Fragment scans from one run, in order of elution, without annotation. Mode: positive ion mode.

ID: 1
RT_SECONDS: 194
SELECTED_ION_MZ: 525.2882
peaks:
- [86.0979, 146]
- [114.0896, 162]
- [132.1019, 198]
- [144.1341, 174]
- [172.0860, 166]
- [206.0882, 154]
- [233.1241, 154]
- [246.0893, 198]
- [354.0538, 166]
- [359.0110, 198]
- [401.6533, 158]
- [418.1774, 142]
- [515.1915, 146]
- [525.2906, 999]

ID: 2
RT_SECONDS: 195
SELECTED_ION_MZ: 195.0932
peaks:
- [98.9876, 158]
- [133.1065, 179]
- [135.0454, 531]
- [136.0728, 153]
- [137.0949, 510]
- [138.0660, 536]
- [148.9781, 158]
- [153.0899, 137]
- [154.1250, 415]
- [154.9679, 189]
- [156.0789, 195]
- [158.1028, 74]
- [177.0074, 205]
- [195.0902, 999]

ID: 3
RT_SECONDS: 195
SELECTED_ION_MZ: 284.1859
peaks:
- [85.0287, 364]
- [107.1137, 133]
- [111.0788, 142]
- [138.0532, 162]
- [139.1139, 138]
- [149.0170, 166]
- [177.1260, 154]
- [192.0572, 202]
- [193.2018, 186]
- [197.0844, 283]
- [197.1143, 138]
- [256.8288, 247]
- [280.0220, 162]
- [284.1891, 999]

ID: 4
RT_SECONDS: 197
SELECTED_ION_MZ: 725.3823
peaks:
- [110.0696, 75]
- [138.0654, 109]
- [155.0865, 77]
- [221.0798, 88]
- [316.1344, 219]
- [395.2081, 130]
- [402.2268, 94]
- [430.7342, 90]
- [480.7422, 82]
- [508.2993, 104]
- [564.8682, 168]
- [646.3646, 74]
- [660.3382, 110]
- [725.3795, 999]

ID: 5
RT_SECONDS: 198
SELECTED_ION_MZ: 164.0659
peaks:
- [84.0806, 63]
- [97.9902, 61]
- [103.0733, 46]
- [104.9087, 38]
- [115.0576, 61]
- [117.0475, 80]
- [124.0525, 78]
- [127.0931, 71]
- [130.0494, 121]
- [132.0606, 80]
- [137.0570, 107]
- [138.0644, 57]
- [144.9931, 65]
- [164.0667, 999]

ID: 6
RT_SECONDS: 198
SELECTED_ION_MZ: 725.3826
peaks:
- [159.0916, 320]
- [178.0553, 119]
- [253.0942, 119]
- [433.9904, 119]
- [480.3086, 117]
- [515.2741, 181]
- [524.7462, 151]
- [597.1949, 141]
- [645.3629, 136]
- [658.0685, 119]
- [659.8470, 198]
- [660.3527, 146]
- [671.1732, 134]
- [725.3756, 999]

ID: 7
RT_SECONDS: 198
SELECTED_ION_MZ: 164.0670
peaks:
- [80.9475, 135]
- [84.9594, 267]
- [116.9659, 102]
- [123.0085, 157]
- [123.0854, 178]
- [127.0370, 186]
- [132.0502, 229]
- [138.0663, 271]
- [139.0235, 144]
- [145.0348, 119]
- [155.0753, 131]
- [160.9973, 165]
- [161.1340, 140]
- [164.0665, 999]

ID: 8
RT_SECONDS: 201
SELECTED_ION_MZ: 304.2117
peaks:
- [84.0810, 136]
- [85.0305, 195]
- [105.0102, 105]
- [119.0861, 243]
- [125.0584, 110]
- [125.0992, 125]
- [134.1040, 147]
- [145.1094, 116]
- [172.1399, 127]
- [188.0771, 122]
- [193.1447, 116]
- [215.1522, 113]
- [257.1064, 119]
- [304.2147, 999]

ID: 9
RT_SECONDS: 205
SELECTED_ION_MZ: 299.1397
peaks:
- [170.0911, 145]
- [181.0074, 74]
- [186.0857, 82]
- [198.0759, 129]
- [211.1222, 91]
- [212.1285, 80]
- [223.8226, 96]
- [225.1006, 107]
- [257.2439, 85]
- [263.2048, 74]
- [271.1423, 146]
- [282.1213, 86]
- [283.1009, 79]
- [299.1419, 999]

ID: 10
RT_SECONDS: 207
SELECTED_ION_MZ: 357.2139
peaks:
- [123.1156, 246]
- [124.1180, 152]
- [133.0990, 140]
- [143.0875, 149]
- [143.1108, 165]
- [149.0153, 133]
- [184.1299, 130]
- [202.1041, 496]
- [216.1153, 185]
- [245.1559, 149]
- [250.1540, 999]
- [284.9778, 165]
- [342.1407, 221]
- [357.2141, 590]

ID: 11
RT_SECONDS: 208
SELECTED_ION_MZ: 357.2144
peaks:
- [84.0783, 152]
- [87.0452, 121]
- [99.0422, 271]
- [143.0945, 207]
- [202.1102, 167]
- [203.0216, 187]
- [216.1198, 405]
- [229.0763, 142]
- [250.1558, 999]
- [288.1234, 121]
- [299.1356, 359]
- [308.9819, 119]
- [342.1445, 164]
- [357.2130, 579]

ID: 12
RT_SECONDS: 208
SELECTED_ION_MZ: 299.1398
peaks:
- [85.0657, 353]
- [135.0788, 218]
- [136.0843, 265]
- [169.0830, 274]
- [180.9903, 237]
- [181.0850, 279]
- [198.1133, 232]
- [201.9228, 205]
- [211.1263, 200]
- [213.0997, 232]
- [225.1059, 274]
- [226.0728, 400]
- [256.0887, 325]
- [299.1409, 999]

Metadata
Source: Homo sapiens
Instrument: maXis 4G
Study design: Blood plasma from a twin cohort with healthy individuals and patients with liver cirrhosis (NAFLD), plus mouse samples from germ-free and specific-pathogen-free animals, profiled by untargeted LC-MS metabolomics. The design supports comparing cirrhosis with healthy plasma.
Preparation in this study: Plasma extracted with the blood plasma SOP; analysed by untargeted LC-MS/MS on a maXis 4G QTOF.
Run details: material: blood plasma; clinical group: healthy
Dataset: Nobel twin study blood plasma
